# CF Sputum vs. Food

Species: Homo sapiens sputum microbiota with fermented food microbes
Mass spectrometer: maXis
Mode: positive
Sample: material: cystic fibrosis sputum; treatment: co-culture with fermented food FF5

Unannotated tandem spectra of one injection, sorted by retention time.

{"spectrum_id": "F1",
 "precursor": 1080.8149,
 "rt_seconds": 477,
 "peak_mz": [180.8968,186.0800,204.0858,261.1379,266.1114,296.3010,321.2318,482.2265,486.2727,582.3495,687.6447,723.5059,725.4975,780.5678,781.6137,781.8513,782.5649,783.4918,783.5661,784.5771,812.5558,841.5321],
 "y": [8,14,9,8,9,10,12,9,9,8,9,14,11,21,14,9,100,8,69,26,9,8]}

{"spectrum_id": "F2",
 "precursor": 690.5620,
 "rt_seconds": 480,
 "peak_mz": [102.9118,152.1552,177.1625,184.0715,259.1724,264.2662,276.8370,321.2406,321.3065,324.1848,365.2220,376.1891,376.2894,390.2986,391.2834,392.3128,392.3678,393.3161,394.2595,394.3161,421.2455,551.5030],
 "y": [7,7,6,24,11,7,9,33,7,7,7,7,11,7,11,100,10,32,7,8,7,15]}

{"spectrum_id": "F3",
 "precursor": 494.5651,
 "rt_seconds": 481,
 "peak_mz": [95.0877,113.0936,121.0657,127.0678,130.0836,143.0897,165.1293,187.1445,191.0973,194.0931,199.9664,234.1215,243.0591,270.3223,300.3178,325.2271,339.2886,371.1900,413.3242,455.3185,470.1935,494.5627],
 "y": [11,11,12,10,11,10,13,11,14,11,10,12,10,10,10,13,10,11,10,10,11,100]}

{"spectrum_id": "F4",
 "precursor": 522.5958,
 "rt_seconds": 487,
 "peak_mz": [86.0952,95.0851,120.0945,121.0680,126.9962,128.1458,137.0463,167.1458,176.0664,184.0726,185.0755,233.1530,270.2784,277.1780,304.2163,337.2415,411.2330,478.3279,492.2085,505.4964,520.4326,522.5953],
 "y": [16,14,16,18,13,12,13,25,14,25,18,13,39,29,16,13,15,13,18,13,19,100]}

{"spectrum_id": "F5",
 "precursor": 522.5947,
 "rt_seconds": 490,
 "peak_mz": [56.9562,114.1255,121.1030,127.0836,175.0155,184.0730,233.1552,235.1570,265.1720,269.2499,270.2778,277.1794,277.2112,278.2314,299.3302,311.2548,313.2166,326.1852,355.2646,458.2790,520.4462,522.5994],
 "y": [13,13,10,11,10,27,19,11,12,10,52,11,15,11,11,13,11,13,10,10,11,100]}

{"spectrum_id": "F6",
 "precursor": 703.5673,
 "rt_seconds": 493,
 "peak_mz": [95.0837,124.1428,140.0717,162.1365,184.0728,185.0764,186.0854,213.0536,249.1776,335.1820,340.2943,361.2239,364.2602,365.2456,406.2736,415.2940,420.2345,421.3191,601.3442,605.5472,606.5537,701.5063],
 "y": [12,7,7,6,100,6,7,6,6,7,6,6,12,6,7,6,6,6,6,14,10,6]}

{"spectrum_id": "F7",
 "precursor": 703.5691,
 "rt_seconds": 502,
 "peak_mz": [112.0896,184.0735,184.1248,185.0731,186.0758,208.1354,267.2639,335.2694,339.2936,347.2140,359.1529,371.2552,373.2726,379.2404,400.2223,403.2834,515.3222,564.5403,565.5520,605.5494,606.5530,701.3907],
 "y": [5,100,5,8,7,6,5,5,5,5,6,6,6,5,6,10,6,5,6,17,14,6]}

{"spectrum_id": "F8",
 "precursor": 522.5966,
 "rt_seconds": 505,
 "peak_mz": [80.0557,123.1164,173.1511,184.0746,219.2084,225.0785,252.2722,265.1369,268.2954,270.2822,270.3106,272.2564,333.3221,351.1856,383.3556,398.2889,423.2277,463.2851,505.5047,508.3976,519.0302,522.5968],
 "y": [8,10,9,23,8,8,9,8,8,8,13,10,8,8,44,9,8,8,10,7,9,100]}

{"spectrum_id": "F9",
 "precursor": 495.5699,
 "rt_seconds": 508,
 "peak_mz": [101.0711,118.0902,125.0016,133.0846,153.1035,155.0057,155.1023,167.0407,177.1133,213.0325,237.8259,252.1773,281.1973,283.1748,322.3491,323.3584,340.3555,346.2448,420.3259,453.3143,453.3524,495.5705],
 "y": [15,8,8,15,8,9,11,9,8,8,9,8,8,10,48,12,15,8,8,8,9,100]}

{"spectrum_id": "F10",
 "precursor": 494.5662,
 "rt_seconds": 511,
 "peak_mz": [111.1154,129.0703,133.0852,148.0837,184.0744,197.0263,201.1211,207.0903,219.2084,221.0963,298.3089,322.3477,323.3524,339.0807,352.3861,375.3000,389.2246,390.0054,422.8393,437.2167,440.9196,494.5665],
 "y": [4,5,5,4,4,4,4,5,5,4,8,11,9,4,4,5,4,4,4,4,4,100]}

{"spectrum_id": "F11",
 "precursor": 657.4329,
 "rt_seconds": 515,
 "peak_mz": [57.0237,126.0549,163.1123,204.0817,215.8716,259.1714,267.1235,268.1231,323.1843,324.1899,379.2432,415.1745,416.1765,433.1845,434.1814,471.2412,472.2453,489.2522,490.2455,490.3404,527.3006,655.3671],
 "y": [7,7,10,7,7,10,94,17,100,29,14,19,9,22,8,16,9,9,8,7,13,6]}

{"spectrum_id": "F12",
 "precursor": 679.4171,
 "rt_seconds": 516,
 "peak_mz": [149.0644,167.0378,184.0729,209.8969,256.2367,264.2662,286.1853,299.1374,321.2353,322.2550,323.1865,324.1960,339.2996,351.2568,378.2547,400.2460,401.2289,430.3473,495.4042,547.3174,622.9783,679.4164],
 "y": [4,7,41,4,5,5,4,5,5,4,7,6,4,4,4,4,4,4,6,5,5,100]}

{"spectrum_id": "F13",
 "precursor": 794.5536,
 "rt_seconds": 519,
 "peak_mz": [97.0960,121.0636,123.0820,184.0730,185.0750,220.0800,267.2607,277.2178,437.1951,495.4053,525.3568,535.4321,536.4313,605.5503,606.5514,607.5538,618.5157,635.5196,654.6178,655.5645,733.5288,790.6151],
 "y": [12,12,8,100,21,9,11,10,10,28,9,15,16,10,20,9,20,18,8,18,9,10]}

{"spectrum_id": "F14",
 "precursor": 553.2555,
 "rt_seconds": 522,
 "peak_mz": [61.9817,83.0823,93.0722,96.0899,100.0782,105.0606,119.0858,132.1003,195.1387,215.1392,219.1992,229.0879,264.2729,270.2812,271.2849,298.3075,311.2940,419.1832,463.3099,550.6346,551.3598,553.2535],
 "y": [11,11,12,11,12,11,11,18,11,11,11,12,12,31,12,11,12,11,14,12,17,100]}

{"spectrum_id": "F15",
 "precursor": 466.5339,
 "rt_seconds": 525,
 "peak_mz": [89.0623,105.0688,109.0589,121.0626,125.0593,125.0949,135.1125,151.1518,154.9958,181.1618,184.0710,196.0897,209.1491,242.2835,258.2871,263.0143,275.3149,375.2149,385.3280,420.3572,450.4998,466.5330],
 "y": [7,10,7,7,9,7,8,11,8,7,14,8,7,8,7,7,7,7,8,7,8,100]}

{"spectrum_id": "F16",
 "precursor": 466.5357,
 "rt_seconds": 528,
 "peak_mz": [110.0701,121.0659,124.0566,125.0527,135.0927,136.0592,147.1150,165.1091,167.9951,168.0699,184.0765,199.0402,209.1894,222.1078,223.0984,231.1658,270.2198,277.1320,294.3372,402.2016,426.4558,466.5334],
 "y": [7,7,9,10,9,7,11,7,8,7,14,8,8,9,7,7,7,7,9,7,9,100]}

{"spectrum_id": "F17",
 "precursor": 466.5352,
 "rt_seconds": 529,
 "peak_mz": [93.0666,95.0833,109.1018,119.0861,127.0794,131.0880,133.1077,140.0791,149.1304,173.1328,184.0712,186.1865,195.0725,208.1616,209.1609,277.2183,294.3235,336.3010,341.3394,463.2310,463.3279,466.5335],
 "y": [7,8,8,10,9,8,10,7,7,7,7,8,9,9,8,8,10,8,9,8,9,100]}

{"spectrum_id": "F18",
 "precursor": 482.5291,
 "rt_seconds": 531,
 "peak_mz": [81.0385,85.0250,98.0699,98.1054,109.0982,162.1340,179.0648,192.1071,214.1169,254.2837,255.2885,258.2764,282.3152,286.3119,331.2197,341.3165,451.2168,461.4289,464.5136,465.5243,480.5510,482.5286],
 "y": [10,8,9,9,8,8,9,9,8,21,19,18,9,14,8,9,9,9,17,13,27,100]}

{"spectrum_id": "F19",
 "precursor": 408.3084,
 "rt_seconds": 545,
 "peak_mz": [94.0266,95.0328,95.0851,97.1039,118.0837,124.9993,131.0856,138.1003,151.1298,164.1017,178.1193,184.0717,193.1585,195.0932,240.0042,247.1674,250.1771,264.2668,299.2822,335.2406,361.2772,390.3701],
 "y": [50,41,33,43,35,61,34,35,35,80,35,85,35,55,35,41,100,61,34,50,51,37]}

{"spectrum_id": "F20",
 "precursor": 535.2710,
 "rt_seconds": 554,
 "peak_mz": [172.1690,184.0874,210.1568,213.0135,220.1778,235.1300,239.0477,252.1965,264.2662,282.2762,283.3215,284.2960,338.2212,397.3334,433.2020,435.2498,447.2953,463.2905,497.2986,507.2785,533.3975,535.2725],
 "y": [7,10,7,7,6,7,6,6,20,13,6,9,7,10,8,11,6,7,7,11,6,100]}

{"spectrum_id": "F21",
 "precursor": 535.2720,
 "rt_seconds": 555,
 "peak_mz": [99.0688,166.1428,183.0612,188.2152,209.0976,220.1807,237.1552,243.7731,248.1344,264.2715,265.2739,282.2771,282.3119,284.2949,325.1025,342.2139,360.3073,397.3654,435.2560,456.4222,507.2868,535.2726],
 "y": [9,9,10,9,10,9,10,10,9,32,10,28,10,18,9,10,11,12,17,9,16,100]}

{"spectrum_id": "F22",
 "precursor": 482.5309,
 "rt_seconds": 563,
 "peak_mz": [183.1232,198.1553,206.1504,215.0522,226.2531,228.2829,230.2513,254.2845,255.2888,258.2817,259.2838,282.3164,283.3195,297.3429,324.3183,339.2860,366.4270,464.5184,465.5260,477.9813,480.5503,482.5313],
 "y": [5,4,4,4,15,5,7,15,7,8,5,10,4,5,4,4,4,18,5,4,36,100]}

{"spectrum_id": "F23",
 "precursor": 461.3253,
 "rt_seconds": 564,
 "peak_mz": [95.0853,99.0293,111.1218,124.0900,125.0062,179.1318,181.1247,184.0724,214.8657,233.1591,239.2016,250.2589,253.1192,261.2544,280.1154,293.1961,341.2477,392.9121,406.3389,417.3882,459.3899,461.3235],
 "y": [8,7,9,10,7,7,7,11,8,8,7,6,6,6,6,8,7,8,7,7,10,100]}

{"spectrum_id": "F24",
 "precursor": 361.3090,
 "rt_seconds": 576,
 "peak_mz": [103.0512,105.0694,109.0506,119.0881,137.0930,138.1260,163.0771,164.9687,167.0869,179.1315,184.0717,184.2167,186.1318,187.1420,292.1620,302.1326,317.2863,333.1512,335.2735,359.1495,359.2626,359.2927],
 "y": [33,100,15,14,18,14,21,14,20,16,13,21,16,13,15,13,17,13,14,15,23,16]}

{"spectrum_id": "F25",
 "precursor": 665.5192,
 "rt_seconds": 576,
 "peak_mz": [126.0572,165.1245,251.1348,252.2621,264.2686,265.2729,265.3175,282.2802,283.2847,294.3099,312.2888,326.3146,522.4887,523.4921,524.5043,524.5967,525.5025,618.6154,630.6206,631.6276,650.6436,663.4656],
 "y": [8,9,9,21,100,32,8,24,10,8,10,9,66,21,94,11,64,8,17,9,8,8]}

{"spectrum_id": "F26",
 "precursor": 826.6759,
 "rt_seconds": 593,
 "peak_mz": [95.0851,165.1166,184.0726,184.1166,185.0779,227.2112,264.2711,265.2550,265.2766,341.3128,429.2924,618.6107,628.6002,629.6010,630.6113,646.6132,647.6161,648.6410,689.6742,808.6543,822.6332,823.6050],
 "y": [4,4,100,5,8,4,15,7,5,5,5,6,11,4,8,5,7,6,5,5,5,7]}

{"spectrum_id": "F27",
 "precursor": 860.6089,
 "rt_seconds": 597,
 "peak_mz": [147.1150,166.0940,184.0715,185.0831,262.2538,263.2556,264.2674,268.0063,283.0214,284.0026,388.2289,488.4852,500.4815,501.4842,502.4890,518.4918,519.4976,601.5051,675.6270,838.7065,842.6076,843.6028],
 "y": [12,13,100,22,52,21,33,17,12,33,12,16,38,17,13,92,20,17,18,14,30,20]}

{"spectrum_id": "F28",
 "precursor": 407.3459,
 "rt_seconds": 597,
 "peak_mz": [90.0688,97.1000,121.0989,123.1205,124.0876,132.0958,147.1205,149.0235,161.0678,184.0742,199.1103,233.1891,264.2668,359.2877,360.3272,391.3433,404.3493,405.1837,405.2831,405.2905,405.3421,407.3492],
 "y": [14,16,14,15,25,13,13,14,14,100,13,13,48,14,20,24,13,17,21,16,20,18]}

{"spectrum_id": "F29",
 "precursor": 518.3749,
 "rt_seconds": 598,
 "peak_mz": [107.0839,153.0938,183.1014,199.0906,266.1442,270.3142,298.3476,305.1315,361.1932,362.1980,369.1253,375.3343,392.7774,417.2560,418.2490,418.4114,473.3199,474.3164,505.4208,515.4039,516.2985,516.3641],
 "y": [9,8,9,8,8,11,9,21,100,36,7,11,10,53,16,9,20,13,8,10,8,12]}

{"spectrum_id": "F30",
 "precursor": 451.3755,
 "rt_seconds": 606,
 "peak_mz": [93.0686,99.0451,107.0855,111.0610,114.0911,116.0749,121.1055,126.0641,137.1025,165.1134,226.2660,254.2485,255.2520,271.2724,282.3224,363.1390,380.3269,391.3768,403.3550,448.4607,449.3072,449.3679],
 "y": [44,30,36,31,100,40,30,33,31,34,44,49,36,49,39,30,60,31,34,33,33,32]}

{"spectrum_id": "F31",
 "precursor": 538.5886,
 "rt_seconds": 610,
 "peak_mz": [101.0691,150.0881,161.1359,164.1526,174.1519,264.2707,268.2627,268.2952,272.2527,282.2787,282.3094,283.2853,283.3177,284.2940,287.2088,301.1351,520.5768,535.3317,536.5783,536.6094,536.6608,538.5931],
 "y": [24,13,17,21,14,39,14,23,13,46,21,21,22,26,13,14,17,14,66,98,17,100]}

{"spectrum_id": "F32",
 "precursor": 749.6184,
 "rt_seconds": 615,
 "peak_mz": [184.0739,185.0775,307.2972,361.2717,392.2895,604.5452,605.5452,606.5582,611.5339,709.3849,710.3818,711.3763,746.6046,747.6797,749.6234],
 "y": [100,9,4,20,7,5,11,4,3,7,5,3,5,5,4]}

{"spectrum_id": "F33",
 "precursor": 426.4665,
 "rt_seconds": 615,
 "peak_mz": [77.0343,79.0521,81.0690,95.0832,127.1285,130.0679,135.1102,175.1524,181.0842,193.1529,211.1980,214.1817,244.2599,245.2602,324.3261,325.3329,348.3449,377.3974,422.8755,424.2419,424.4131,426.4662],
 "y": [17,15,19,15,15,15,16,15,15,15,15,19,28,20,59,22,16,16,18,16,44,100]}

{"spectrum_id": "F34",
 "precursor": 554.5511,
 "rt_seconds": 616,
 "peak_mz": [81.0672,86.0933,123.0755,125.0725,155.0996,165.1575,166.1015,177.1309,212.2362,270.2776,271.2802,283.2622,295.7880,298.3104,299.3056,309.2817,311.2955,312.3090,464.5151,551.6294,552.6345,554.5563],
 "y": [21,19,19,19,20,21,18,19,18,88,36,46,20,38,19,22,95,32,25,81,38,100]}

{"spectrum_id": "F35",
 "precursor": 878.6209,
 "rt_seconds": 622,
 "peak_mz": [149.1351,227.2098,242.1339,244.2729,247.2383,254.2650,264.2692,264.3088,265.2637,266.2758,269.0644,510.5329,518.4942,519.4949,536.5050,537.5060,538.5159,620.2983,689.6302,698.5536,860.6191,861.6270],
 "y": [15,12,13,12,12,12,67,11,18,18,11,15,58,20,100,40,15,12,12,26,19,11]}

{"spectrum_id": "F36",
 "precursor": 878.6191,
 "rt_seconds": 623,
 "peak_mz": [97.1000,145.0488,184.0729,237.2561,264.2666,265.2714,282.2776,305.9805,324.0280,339.7325,506.4852,518.4939,518.6194,519.4999,520.5051,536.5033,537.5094,538.5125,698.5553,699.5514,860.6157,862.8353],
 "y": [14,29,23,18,48,27,23,15,14,13,13,62,14,18,14,100,25,19,13,26,20,16]}

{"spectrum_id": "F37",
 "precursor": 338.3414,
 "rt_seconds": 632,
 "peak_mz": [86.0987,88.0706,95.0597,97.0645,106.0673,107.0625,107.0872,111.1213,121.1028,125.0946,136.1192,149.0230,154.1230,156.1309,165.0985,186.1340,203.1467,222.1547,225.0886,291.1903,336.3448,338.3419],
 "y": [15,16,13,15,14,12,16,15,11,14,11,13,11,12,13,11,14,13,12,14,16,100]}

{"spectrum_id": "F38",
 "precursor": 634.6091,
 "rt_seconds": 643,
 "peak_mz": [107.0834,121.0638,133.8471,137.1420,149.0987,156.1860,183.1822,184.0698,213.1120,252.2657,253.1474,264.2703,265.2676,266.2773,282.2762,339.2914,495.4366,495.5356,602.4231,631.4592,632.5003,632.6095],
 "y": [14,14,13,12,12,12,14,16,11,23,12,100,14,11,22,17,16,17,13,15,12,17]}

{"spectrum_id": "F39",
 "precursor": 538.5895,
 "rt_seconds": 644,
 "peak_mz": [83.0678,131.0377,167.1022,252.2672,254.2817,264.2659,265.2756,283.3199,284.2983,309.2644,363.3505,368.2701,388.1776,407.3243,455.3943,492.5587,494.5309,495.5370,520.5892,536.5751,536.6138,538.5940],
 "y": [15,18,16,27,26,44,16,16,28,16,16,15,19,17,17,19,35,31,25,62,100,73]}

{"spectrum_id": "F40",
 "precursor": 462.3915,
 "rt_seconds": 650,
 "peak_mz": [82.0726,105.0687,109.1049,110.0972,124.0876,125.0794,144.0784,192.1156,214.2684,218.7552,242.2832,304.7854,321.3284,335.3462,365.3389,420.3510,422.3689,442.4732,445.4092,460.3783,460.4352,462.3884],
 "y": [28,29,30,29,30,37,31,31,31,28,40,38,29,29,30,59,30,30,29,28,29,100]}

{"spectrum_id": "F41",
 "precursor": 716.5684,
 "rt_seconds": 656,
 "peak_mz": [97.1079,184.0738,247.2399,252.2676,253.2735,264.2697,265.2710,266.2705,272.2600,273.2619,282.2794,506.4951,518.4934,519.4989,520.5056,536.5053,537.5025,577.5178,578.5243,579.5238,698.5640,699.5643],
 "y": [4,48,7,33,11,100,23,6,8,4,24,6,57,14,9,32,18,24,10,4,9,5]}

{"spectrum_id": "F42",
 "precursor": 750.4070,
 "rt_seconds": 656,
 "peak_mz": [101.0732,141.1800,180.8812,183.7747,184.0734,185.0763,215.1804,242.7438,245.2433,361.2722,363.2792,392.2897,605.5492,606.5554,709.3823,710.3867,711.3776,712.3803,727.3904,746.6209,748.6060,748.6512],
 "y": [6,6,6,6,100,13,6,6,6,35,6,9,30,11,77,31,44,18,7,6,15,12]}

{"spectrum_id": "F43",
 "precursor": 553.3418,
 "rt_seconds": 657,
 "peak_mz": [101.0678,105.0689,138.0935,165.1247,223.1492,254.2863,264.2713,270.2791,282.3120,283.2654,311.2892,312.3034,441.2155,442.2228,497.2806,498.2798,527.8759,534.5580,534.5745,536.5844,550.6257,551.6290],
 "y": [15,11,11,11,11,16,12,30,12,13,21,17,23,15,68,34,11,12,14,13,100,87]}

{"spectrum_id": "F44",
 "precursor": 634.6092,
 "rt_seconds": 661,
 "peak_mz": [95.0852,113.1086,134.0657,166.1044,199.1638,238.2216,252.2665,254.7979,257.2098,263.9115,264.2682,265.2690,271.2285,282.2808,284.2657,339.2873,354.3740,495.4397,496.4450,575.2634,619.1011,632.6162],
 "y": [21,12,11,12,13,12,20,13,15,19,100,38,20,47,13,15,13,58,32,13,11,20]}

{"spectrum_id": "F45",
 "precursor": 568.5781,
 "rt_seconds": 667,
 "peak_mz": [97.1216,102.0889,118.0881,132.1014,209.2269,240.2478,264.2692,268.3086,282.3169,283.2881,286.3071,296.2263,296.3221,297.2776,397.3016,425.3996,426.4028,427.3639,437.4203,520.5753,566.6100,568.5787],
 "y": [20,19,22,18,18,21,18,22,20,31,27,20,18,18,18,23,32,21,18,20,27,100]}

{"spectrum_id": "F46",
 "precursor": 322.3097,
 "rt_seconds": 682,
 "peak_mz": [91.0542,96.0450,97.0528,103.0672,110.0578,124.1118,128.0602,136.0938,144.9887,152.1062,163.1556,180.0849,180.1319,196.0894,200.1014,219.1343,221.1930,262.1829,275.2340,278.2090,286.2526,322.3095],
 "y": [10,11,10,8,15,13,10,10,11,9,10,9,10,9,10,11,9,9,17,10,10,100]}

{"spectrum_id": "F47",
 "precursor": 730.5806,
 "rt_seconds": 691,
 "peak_mz": [95.0802,133.0984,152.1090,177.1100,184.0743,207.1217,252.2691,264.2664,265.2708,286.2802,307.2997,337.2728,339.2924,390.2855,436.3149,532.5129,533.5082,534.5253,589.5553,590.5580,591.5356,730.5771],
 "y": [13,7,7,8,100,10,10,27,10,10,8,10,45,15,7,15,9,9,11,10,11,9]}

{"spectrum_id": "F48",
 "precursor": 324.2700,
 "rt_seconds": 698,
 "peak_mz": [99.0107,109.0980,112.0222,123.0862,126.0323,144.0780,147.0494,149.0545,160.0900,163.8594,169.0940,175.1625,177.1570,182.0990,212.1400,219.0604,240.1390,256.2618,262.2243,281.1430,281.2863,324.2716],
 "y": [9,7,9,9,8,7,6,7,8,7,6,8,9,8,6,7,9,8,7,7,7,100]}

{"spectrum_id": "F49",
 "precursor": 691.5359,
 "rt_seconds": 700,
 "peak_mz": [95.0887,107.0521,121.0283,184.0669,203.1763,230.2803,264.2700,292.3173,355.2823,405.2877,406.4250,490.3655,543.5062,547.4681,550.5183,551.5187,620.5682,687.8360,688.6324,689.4792,689.6093,689.6742],
 "y": [12,16,15,23,13,12,22,12,13,12,12,12,11,37,100,48,13,12,12,18,15,13]}

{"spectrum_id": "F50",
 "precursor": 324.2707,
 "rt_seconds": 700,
 "peak_mz": [91.0531,98.0058,99.0123,100.0223,112.0206,121.1049,126.0345,137.0972,154.0908,159.1230,165.0927,170.1113,182.9771,184.0973,186.2216,194.1315,197.0868,256.2521,280.1239,285.3010,295.1517,324.2737],
 "y": [14,16,21,34,12,14,14,11,12,20,13,19,12,15,14,11,11,13,12,12,14,100]}

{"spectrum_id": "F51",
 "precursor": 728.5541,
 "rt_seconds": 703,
 "peak_mz": [184.0761,205.1065,207.1254,264.0401,264.2649,305.2814,306.2825,337.2668,339.2878,355.4404,390.2798,431.9694,585.4927,586.4953,589.6924,591.5343,685.4344,685.5283,686.4306,687.4390,725.5326,725.5754],
 "y": [20,18,13,15,37,14,16,20,57,15,15,15,28,17,15,16,100,25,34,27,20,19]}

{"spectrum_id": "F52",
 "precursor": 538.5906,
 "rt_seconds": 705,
 "peak_mz": [81.0510,155.1465,161.1129,252.2666,254.2451,254.2828,264.2663,264.3211,265.2629,266.2770,282.2789,282.3136,284.2957,363.7822,424.0939,520.5757,521.5842,536.3355,536.4816,536.5727,536.6102,538.5939],
 "y": [14,13,13,19,13,19,64,14,14,15,29,25,21,13,13,20,16,17,25,100,76,94]}

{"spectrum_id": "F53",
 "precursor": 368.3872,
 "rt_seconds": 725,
 "peak_mz": [88.0730,95.0987,101.0721,102.0908,109.1034,121.1337,137.1326,138.1330,159.1010,188.1140,189.1652,213.1264,223.1370,223.2023,230.1393,256.2593,282.3249,289.2134,298.3167,309.2855,324.3300,368.3887],
 "y": [16,15,12,15,13,13,12,12,21,13,16,15,12,14,14,12,14,15,14,20,35,100]}

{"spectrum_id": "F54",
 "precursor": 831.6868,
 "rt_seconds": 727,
 "peak_mz": [127.0386,162.0908,184.0722,185.0788,187.0084,211.0186,223.9687,252.2651,264.2649,265.2666,266.2798,283.0186,411.2648,415.0263,482.5667,507.4955,527.3170,630.6205,648.6206,716.5377,810.6688,811.6891],
 "y": [9,9,100,16,8,9,9,11,22,11,10,8,9,9,9,9,9,22,12,10,8,14]}

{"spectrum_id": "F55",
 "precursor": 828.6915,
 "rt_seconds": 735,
 "peak_mz": [172.0385,175.1394,184.0719,185.0801,187.1476,252.2703,264.2686,265.2697,282.3028,293.1858,307.2684,384.3898,504.4251,618.6292,630.6174,631.6253,647.6038,648.6257,649.6223,689.6501,810.6804,812.6707],
 "y": [9,10,100,17,11,11,46,14,10,9,9,14,9,11,52,20,9,30,12,12,26,11]}

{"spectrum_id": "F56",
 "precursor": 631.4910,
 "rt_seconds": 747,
 "peak_mz": [81.0762,87.0997,101.0771,124.0882,125.0752,148.0858,264.2704,301.1387,319.2236,319.2616,320.2268,321.2360,332.1325,333.2855,377.2779,474.4150,514.5065,537.4498,616.9412,629.3513,629.5048,631.4890],
 "y": [21,20,24,36,19,19,36,22,29,19,19,19,19,23,21,21,25,21,22,28,29,100]}

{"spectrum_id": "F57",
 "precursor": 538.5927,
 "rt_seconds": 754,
 "peak_mz": [82.0636,127.1465,143.0638,197.1852,208.1307,219.1464,254.2782,264.2681,265.2689,282.2751,282.3164,283.2792,283.3239,286.3144,345.1507,472.7625,495.5461,520.5778,536.3323,536.6181,536.6959,538.5943],
 "y": [13,10,10,10,10,10,16,41,22,34,25,11,23,19,11,10,10,15,12,59,11,100]}

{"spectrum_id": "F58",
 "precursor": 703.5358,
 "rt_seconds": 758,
 "peak_mz": [89.0621,111.1213,121.1028,139.1532,143.0848,177.1889,226.2233,263.2409,279.2690,313.2688,338.2772,339.2875,340.2928,364.2621,482.5141,495.4413,561.4849,562.4946,563.4902,605.5479,644.6158,700.6008],
 "y": [14,19,13,12,13,14,13,12,12,14,13,100,30,36,12,13,93,32,15,16,12,12]}

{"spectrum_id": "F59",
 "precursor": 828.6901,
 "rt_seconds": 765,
 "peak_mz": [120.9673,165.1659,167.0686,184.0733,199.1717,252.2715,264.2671,265.2710,337.2704,384.3788,575.9488,618.6275,630.6121,631.6180,632.6271,633.6426,648.6285,649.6313,687.6248,810.6850,811.6809,811.7490],
 "y": [15,14,15,100,16,16,76,54,16,27,16,20,79,54,27,16,50,28,17,20,15,17]}

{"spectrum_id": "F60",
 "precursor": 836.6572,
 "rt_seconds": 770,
 "peak_mz": [86.0961,113.0598,116.0704,135.0062,184.0766,185.0701,233.0675,240.2412,283.0130,339.2998,425.3848,519.4278,561.4346,562.4430,634.6377,654.6229,660.6329,717.5446,778.5895,779.6412,833.6625,836.6553],
 "y": [14,16,12,12,36,16,15,12,13,13,12,14,13,14,13,16,18,17,14,16,18,100]}
